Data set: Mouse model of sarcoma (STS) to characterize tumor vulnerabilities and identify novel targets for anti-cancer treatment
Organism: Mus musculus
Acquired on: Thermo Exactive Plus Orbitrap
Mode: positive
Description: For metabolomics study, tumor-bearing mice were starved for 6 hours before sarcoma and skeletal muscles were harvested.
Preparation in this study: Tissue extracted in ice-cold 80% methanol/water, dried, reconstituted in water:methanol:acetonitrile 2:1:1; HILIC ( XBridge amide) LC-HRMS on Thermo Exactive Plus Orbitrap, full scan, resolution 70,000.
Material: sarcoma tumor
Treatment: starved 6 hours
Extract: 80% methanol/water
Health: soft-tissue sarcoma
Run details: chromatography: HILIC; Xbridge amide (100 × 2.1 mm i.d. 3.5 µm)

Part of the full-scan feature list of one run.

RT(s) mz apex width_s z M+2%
320 87.173 2.8e4 34 - -
320 837.611 2.3e4 20 - -
321 818.606 1.9e5 54 - -
321 142.035 1.7e5 38 - -
321 774.543 1.2e5 47 - -
321 84.508 1.1e5 24 - -
321 110.035 5.9e4 24 - -
321 387.220 4.8e4 44 - -
321 292.074 3.4e4 28 - -
321 189.892 2.8e4 45 - -
322 88.076 4.7e5 17 - -
322 537.170 4.3e5 21 1 6
322 114.091 3.1e5 48 - -
322 820.584 1.6e5 49 1 -
322 119.035 6.5e4 23 - -
322 559.151 5.2e4 21 - -
322 253.118 2.3e4 5 - -
324 87.398 2.4e4 7 - -
325 792.589 4.6e5 67 1 -
325 138.043 3.6e5 24 - -
325 780.552 3.0e5 67 - -
325 137.040 1.7e5 21 - -
325 819.609 1.0e5 50 - -
325 307.044 7.4e4 27 - -
325 716.523 7.1e4 35 - -
325 189.641 6.3e4 45 - -
325 797.527 6.1e4 53 - -
325 767.541 4.9e4 49 - -
325 758.476 4.7e4 18 - -
325 85.028 4.5e4 12 - -
325 137.035 3.1e4 19 - -
325 437.303 2.3e4 11 - -
325 452.322 2.2e4 96 - -
326 291.070 2.6e5 29 - -
326 270.085 4.5e4 20 - -
326 137.055 3.7e4 25 - -
328 123.055 2.3e5 12 - -
329 88.076 4.5e5 13 - -
329 98.975 1.7e5 44 - -
329 137.058 3.1e4 23 - -
330 304.212 3.4e5 23 1 -
330 152.057 3.4e5 8 - -
330 87.287 1.4e5 16 - -
330 342.337 9.4e4 9 - -
330 246.182 6.2e4 17 - -
330 137.064 4.1e4 17 - -
330 89.954 4.0e4 15 - -
330 246.153 3.7e4 22 - -
330 137.027 3.2e4 20 - -
330 139.052 2.6e4 11 - -
330 388.226 2.4e4 8 - -
330 137.032 2.2e4 12 - -
332 781.555 1.5e5 67 - -
332 246.160 9.4e4 23 - -
332 87.398 3.0e4 8 - -
332 717.527 2.9e4 48 - -
333 141.139 1.2e5 14 - -
333 158.100 4.6e4 12 - -
334 74.097 1.8e5 84 - -
334 144.982 5.7e4 8 - -
334 85.029 5.4e4 13 - -
334 578.375 2.5e4 14 - -
334 146.980 2.4e4 10 - -
336 152.057 4.3e5 8 1 -
336 114.066 4.1e5 8 - -
336 139.050 4.1e5 18 1 -
336 87.175 4.1e5 42 - -
336 766.574 3.3e5 53 1 -
336 732.607 2.7e5 34 1 5
336 87.287 1.6e5 11 - -
336 758.625 1.5e5 47 1 -
336 87.174 1.0e5 31 - -
336 742.538 8.7e4 46 - -
336 223.108 2.8e4 14 - -
336 783.634 2.3e4 40 - -
336 759.664 2.2e4 27 - -
337 268.152 1.1e5 24 1 -
337 822.540 4.0e4 55 1 -
337 785.647 2.7e4 18 - -
339 784.660 5.8e4 47 1 -
339 187.097 3.3e4 21 - -
341 114.091 2.9e5 11 - -
341 724.528 1.7e5 45 1 -
341 743.542 4.1e4 45 - -
341 716.559 3.2e4 58 - -
341 692.560 2.4e4 17 - -
343 84.396 3.7e5 11 - -
344 268.104 4.2e4 23 - -
344 146.118 2.9e4 33 - -
344 330.060 2.6e4 16 - -
347 130.134 6.4e4 14 - -
347 126.066 2.8e4 27 - -
349 114.066 4.1e5 22 - -
349 720.554 1.5e5 54 - -
349 359.241 4.2e4 45 - -
350 87.287 1.5e5 23 - -
350 266.139 5.1e4 22 - -
351 138.055 7.2e4 26 - -
351 160.133 4.1e4 33 - -
354 284.973 7.8e4 71 - -
354 136.940 6.7e4 70 - -
354 776.559 4.2e4 58 1 24
354 300.947 3.9e4 42 - -
356 112.896 5.3e4 75 - -
356 186.996 4.8e4 60 - -
356 202.970 3.6e4 76 - -
356 218.944 3.0e4 71 - -
356 158.118 2.4e4 28 - -
356 120.966 2.4e4 52 - -
356 96.922 2.4e4 19 - -
356 435.167 2.4e4 49 - -
357 142.134 1.4e5 18 1 6
357 92.733 2.5e4 12 - -
359 768.590 4.8e5 52 1 -
359 746.570 3.9e5 52 1 13
359 750.544 1.8e5 50 1 16
359 796.583 1.2e5 52 1 -
359 718.574 9.4e4 59 1 -
359 721.557 6.3e4 55 1 -
359 860.616 4.6e4 71 1 -
359 221.170 4.1e4 21 2 -
359 822.598 4.0e4 79 - -
359 700.529 3.6e4 38 1 -
360 87.175 3.0e5 19 - -
362 137.046 4.5e5 6 - -
362 274.165 4.0e4 28 - -
363 114.066 3.8e5 6 - -
363 92.733 2.2e4 6 - -
365 430.244 2.6e4 38 - -
365 131.064 2.5e4 19 - -
366 253.119 2.5e4 19 - -
366 823.604 2.3e4 50 - -
368 114.066 3.9e5 6 - -
372 794.605 4.9e5 47 1 11
372 742.575 2.6e5 48 1 -
372 726.542 3.2e4 41 - -
375 166.086 5.0e5 4 - -
375 95.024 3.2e4 26 - -
377 112.047 2.3e4 17 - -
380 809.650 4.7e4 50 1 -
380 179.132 4.3e4 14 - -
380 113.048 3.5e4 24 - -
380 92.844 3.1e4 18 - -
380 798.595 2.9e4 54 1 -
381 772.585 3.3e5 43 1 12
381 744.590 2.3e5 44 1 -
381 92.733 6.9e4 28 - -
381 820.621 5.9e4 43 1 -
382 792.553 3.5e5 36 1 17
382 111.092 3.4e5 85 1 -
382 487.179 3.0e5 21 1 4
382 81.618 2.9e4 13 - -
384 136.062 2.4e5 42 - -
384 266.075 1.6e5 27 1 -
384 104.992 1.0e5 76 - -
384 184.064 4.2e4 46 - -
384 813.611 2.7e4 41 - -
388 282.049 6.0e4 25 - -
388 84.509 5.3e4 14 - -
388 342.073 3.9e4 14 - -
388 188.061 3.2e4 14 - -
389 132.081 7.0e4 20 - -
389 120.074 3.3e4 26 - -
391 120.076 7.8e4 12 - -
391 85.028 4.0e4 8 - -
392 104.107 2.1e5 57 - -
392 159.092 1.2e5 21 - -
392 770.603 1.1e5 49 1 -
392 812.607 1.1e5 57 - -
392 837.613 8.5e4 34 1 -
392 302.197 5.7e4 28 - -
392 170.060 4.2e4 17 - -
392 84.620 3.6e4 8 - -
392 737.579 3.3e4 30 - -
392 221.020 2.8e4 96 - -
392 166.062 2.2e4 8 - -
393 146.060 3.3e5 31 1 -
393 120.076 1.2e5 16 - -
393 166.079 1.2e5 12 - -
393 144.081 9.9e4 21 1 -
393 233.151 6.1e4 11 - -
393 166.076 4.4e4 20 - -
395 166.111 2.3e4 17 - -
396 88.076 4.7e5 81 - -
396 131.049 2.3e5 12 1 -
396 248.078 4.8e4 25 - -
396 235.093 2.3e4 23 - -
397 232.166 9.8e4 8 - -
397 85.028 9.1e4 7 - -
397 167.084 8.5e4 20 - -
397 116.118 5.9e4 12 - -
397 256.097 5.6e4 17 - -
397 84.620 3.4e4 15 - -
397 399.347 3.4e4 160 - -
397 400.171 2.8e4 15 - -
397 612.426 2.3e4 15 - -
398 149.060 2.2e5 22 1 -
398 118.065 2.0e5 24 1 12
398 227.079 1.7e5 15 1 -
398 91.054 1.6e5 25 - -
